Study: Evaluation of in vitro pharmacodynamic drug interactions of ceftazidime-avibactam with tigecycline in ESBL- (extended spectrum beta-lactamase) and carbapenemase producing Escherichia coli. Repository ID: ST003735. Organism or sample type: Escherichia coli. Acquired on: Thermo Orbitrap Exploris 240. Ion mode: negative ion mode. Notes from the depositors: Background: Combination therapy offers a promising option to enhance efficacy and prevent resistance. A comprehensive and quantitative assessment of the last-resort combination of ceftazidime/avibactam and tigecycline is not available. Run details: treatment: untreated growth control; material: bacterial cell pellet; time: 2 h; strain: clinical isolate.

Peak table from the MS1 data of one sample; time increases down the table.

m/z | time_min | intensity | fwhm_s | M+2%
464.2787 | 1.60 | 1.1e6 | 4 | -
157.0872 | 1.60 | 8.6e5 | 4 | -
216.8303 | 1.60 | 8.4e5 | 2 | -
125.9004 | 1.60 | 6.8e5 | 3 | -
203.8691 | 1.60 | 4.8e5 | 2 | -
205.8673 | 1.60 | 4.3e5 | 2 | -
227.7940 | 1.60 | 4.1e5 | 2 | -
169.0984 | 1.60 | 3.2e5 | 2 | -
71.0139 | 1.60 | 3.1e5 | 2 | -
325.1198 | 1.60 | 2.3e5 | 2 | -
241.0832 | 1.61 | 1.6e6 | 2 | -
452.2788 | 1.61 | 1.0e6 | 6 | -
301.1044 | 1.61 | 3.8e5 | 2 | -
214.1451 | 1.61 | 2.4e5 | 3 | -
152.0719 | 1.61 | 8.0e4 | 3 | -
277.0598 | 1.62 | 6.2e5 | 3 | -
304.0788 | 1.62 | 2.6e5 | 2 | -
279.0569 | 1.62 | 2.1e5 | 2 | -
136.8634 | 1.62 | 1.8e5 | 2 | -
424.2476 | 1.62 | 1.5e5 | 5 | -
87.0452 | 1.63 | 5.4e5 | 16 | -
136.8918 | 1.63 | 1.6e5 | 20 | -
212.0943 | 1.63 | 9.2e4 | 4 | -
199.0073 | 1.63 | 9.0e4 | 3 | -
163.9085 | 1.63 | 8.9e4 | 4 | -
204.9350 | 1.63 | 8.1e4 | 4 | -
184.0630 | 1.63 | 7.4e4 | 4 | -
145.0522 | 1.64 | 3.7e5 | 2 | -
171.0679 | 1.64 | 2.7e5 | 5 | -
129.0195 | 1.64 | 2.5e5 | 6 | -
159.0679 | 1.64 | 2.0e5 | 3 | -
131.0365 | 1.64 | 1.7e5 | 2 | -
123.0565 | 1.64 | 1.5e5 | 3 | -
122.0361 | 1.64 | 1.5e5 | 2 | -
137.0245 | 1.64 | 1.2e5 | 4 | -
173.0836 | 1.64 | 1.1e5 | 5 | -
412.3188 | 1.64 | 9.5e4 | 4 | -
161.0835 | 1.64 | 9.5e4 | 3 | -
104.0256 | 1.64 | 7.9e4 | 3 | -
249.1358 | 1.65 | 1.0e6 | 4 | -
